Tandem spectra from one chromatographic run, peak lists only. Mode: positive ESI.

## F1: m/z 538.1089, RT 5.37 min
320.0295 999
538.1072 638
159.0648 427

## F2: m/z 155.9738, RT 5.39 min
114.9477 999
155.9750 252
142.9529 221
111.9849 198
72.9378 106
70.9577 93

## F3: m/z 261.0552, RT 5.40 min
145.0066 999
201.0359 219
159.0231 193
261.0567 101
219.0444 84

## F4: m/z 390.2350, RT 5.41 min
99.0434 999
381.2277 544
133.0871 518
177.1139 432
89.0606 424
373.1003 269
117.0561 268
231.1604 235
329.1935 225
187.1374 212
161.0792 196
357.0718 175
279.1903 155
143.1096 148
99.0804 139
373.1888 120
221.1337 92
73.0263 79
159.0654 78
353.7985 58
327.1970 56

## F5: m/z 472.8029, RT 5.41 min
456.2514 999
455.2485 570
464.2873 252
472.8086 200
437.2166 175
428.2551 173
99.0431 100
255.1550 93
283.1686 84
255.0727 80
455.2629 71
442.7744 70
427.1641 69
159.0646 63
321.1834 60
133.0880 58
59.0532 51
213.1352 49
73.0299 43

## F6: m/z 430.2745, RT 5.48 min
430.2804 999
413.2379 514
395.2290 393
88.0759 311
325.2014 204
343.2166 169
377.2119 132
133.0857 94
307.1811 82
413.2099 67
413.2781 67
89.0610 64
267.1568 60
369.1955 60
289.1657 59
307.1968 51
351.1998 40
307.1506 34
201.1063 33
263.1529 32
377.1819 30
103.0414 30
187.1332 29
157.0926 29
127.0828 28
366.1479 22
349.1935 22
326.0897 21

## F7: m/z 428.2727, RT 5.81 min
411.2584 999
411.2217 345
383.2262 319
133.0854 103
365.2177 97
393.2109 86
187.1330 77
325.1703 67
143.1053 60
355.2296 55
365.1954 47
177.1120 47
261.1689 43

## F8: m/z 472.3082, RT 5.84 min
472.3101 999
455.2849 652
437.2532 140
419.2423 116
427.2553 51
261.1697 46
133.0852 45
437.2213 35
401.2341 34
217.1442 26

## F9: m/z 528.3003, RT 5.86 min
528.3006 999
511.2746 413
493.2672 88
185.1174 30
347.2109 24
317.1593 23
493.3035 20
467.2445 18
391.2332 17
483.2815 17

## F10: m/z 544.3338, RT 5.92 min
544.3343 999
527.3049 257
509.3037 41
491.2839 28
509.2653 22
133.0840 21
275.1876 20
491.3011 18
355.2322 17
191.0906 17
481.2245 15
333.1876 15
407.2086 14
527.2667 14
441.2703 13
491.2583 13
465.2296 13
235.1157 13
289.1663 13
177.1113 12
499.3065 12
89.0588 12
499.2719 11
509.2124 11

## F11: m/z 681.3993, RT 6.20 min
681.4010 999
664.3754 445
664.4189 153
620.3585 21

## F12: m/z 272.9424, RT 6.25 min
272.9431 999
231.9141 544
88.0212 449
259.9199 394
237.1487 250
167.1067 42
209.1555 42
181.1582 41
107.0863 35
111.0432 34
254.8681 32
90.0176 27
255.1584 25
173.1314 24
190.9434 23

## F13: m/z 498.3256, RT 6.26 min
199.1326 999
498.3271 992
463.2914 384
463.2563 108
331.2119 83
481.2591 57
375.2453 51

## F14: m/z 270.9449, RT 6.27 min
270.9440 999
193.0644 953
253.0855 709
229.9149 614
235.0755 594
88.0212 533
257.9191 429
207.0802 403
194.0730 392
229.8595 47
121.0275 43
253.1783 41

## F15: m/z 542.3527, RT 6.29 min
542.3514 999
199.1326 421
507.3143 156
331.2137 46
507.2800 43
525.2894 30

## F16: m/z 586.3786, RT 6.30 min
586.3779 999
199.1323 300
551.3400 175
331.2114 35
569.3135 17
243.1581 16
375.2370 16

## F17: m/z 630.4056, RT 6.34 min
630.4047 999
199.1325 150
595.3688 112
613.3413 41
331.2124 20
133.0862 6
375.2346 6
243.1597 6

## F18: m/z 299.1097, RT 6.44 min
283.0494 999
299.1105 386
281.0514 144
267.0179 142
250.9866 57

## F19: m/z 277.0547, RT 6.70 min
249.0487 999
259.1158 788
277.0555 671
235.1729 324
258.8792 309
217.8611 297
247.0270 287
247.0414 241
173.8649 228
231.0888 175
121.9092 148
259.1325 139
145.0068 139
149.0224 117
143.8573 104
132.9840 100
166.9682 99
161.0960 97
233.0734 88
217.0725 85
203.0896 82
171.9459 75
157.0465 72
128.0588 65
115.0376 62
69.0719 48
137.9640 45
123.0449 43

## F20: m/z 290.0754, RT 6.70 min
249.0476 999
277.0537 650
290.0748 559
247.0325 213
275.0399 103
166.9694 93
145.0067 54
151.1238 51

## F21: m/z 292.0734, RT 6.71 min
251.0461 999
279.0518 753
292.0730 616
249.0310 209
277.0352 95
168.9664 72
134.9794 56
123.9086 51
147.0059 45

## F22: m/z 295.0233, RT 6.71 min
295.0217 999
190.9811 256
167.8852 216
249.9663 211
217.8577 164
108.9035 157
254.0900 106
277.1551 102
133.1050 96
153.9624 83
253.8333 71
249.1901 70
145.0661 67
99.0777 66
277.1285 56
259.1061 54
221.1139 50
192.0684 46
175.1471 44
149.0952 41
277.1017 37
277.1928 37
277.2115 37
254.0972 35
153.0867 27
151.0710 27
293.0056 19
171.0639 15

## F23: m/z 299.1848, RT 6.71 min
283.0489 999
281.0513 132
267.0173 109

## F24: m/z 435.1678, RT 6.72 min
435.1674 999
390.1072 105
249.0479 76
277.0540 45
308.0320 34
294.1079 15
275.0357 11
394.1060 7

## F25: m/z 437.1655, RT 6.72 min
437.1642 999
392.1075 102
251.0466 63
279.0512 37
310.0315 35
277.0556 17
395.9902 17
194.0905 16
419.2297 16
249.0526 15
419.2669 13
419.1836 13
396.1075 13
193.0844 12
339.1585 9
420.2327 8
396.0768 7
392.2523 7
249.0262 6
420.2608 6
419.1017 6

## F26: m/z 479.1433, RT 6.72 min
479.1421 999
293.0244 323
434.0856 31

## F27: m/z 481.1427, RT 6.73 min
481.1415 999
295.0224 351
436.0855 30
293.0210 19
249.9665 18
464.2560 15

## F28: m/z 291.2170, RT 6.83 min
250.0525 999
278.0584 414
57.0335 297
157.1224 267
99.0808 247
249.0472 168
277.0550 156
248.0386 148
248.0271 121
254.8669 116
152.1152 116
249.1887 108
276.0412 99
272.8817 84
166.9678 77
157.0614 75
273.1506 63
273.1812 56
268.0565 56
263.2042 55
258.8633 55
249.8771 54
107.9873 53
217.2017 50
123.0449 47
121.9125 47
187.1142 47
185.1293 46

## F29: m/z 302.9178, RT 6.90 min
302.9171 999
88.0214 117
222.1951 60
183.9308 57
181.9250 54
250.1915 48
211.9384 44
204.1827 43
220.8686 40
285.0662 32
226.9703 32
186.1204 31
268.2012 25
185.1182 21
286.2151 19
285.0579 19
157.0948 19
257.1314 18
72.9980 13
285.1396 13
285.2178 13
267.1270 12
249.0461 12
246.9647 12
99.0437 11
184.8869 10
81.0716 10
159.0599 10

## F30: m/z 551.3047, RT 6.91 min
551.3033 999
357.1891 222
281.1402 180
347.2069 167
267.1618 96
479.2877 91
177.1132 78
313.1664 73
468.9518 67
133.0838 60
89.0589 52
303.1803 48
533.2267 48
273.1710 46
99.0458 38
325.1594 37
223.1331 31
279.0974 23
237.1144 21
99.0793 14
325.1771 12
311.1855 12

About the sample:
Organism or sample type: Escherichia coli
Mass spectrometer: TripleTOF 6600
Time: 24 h (stationary phase)
Strain: W3110
Dataset: Multi-omics of E coli W3110 microbeMASST submission
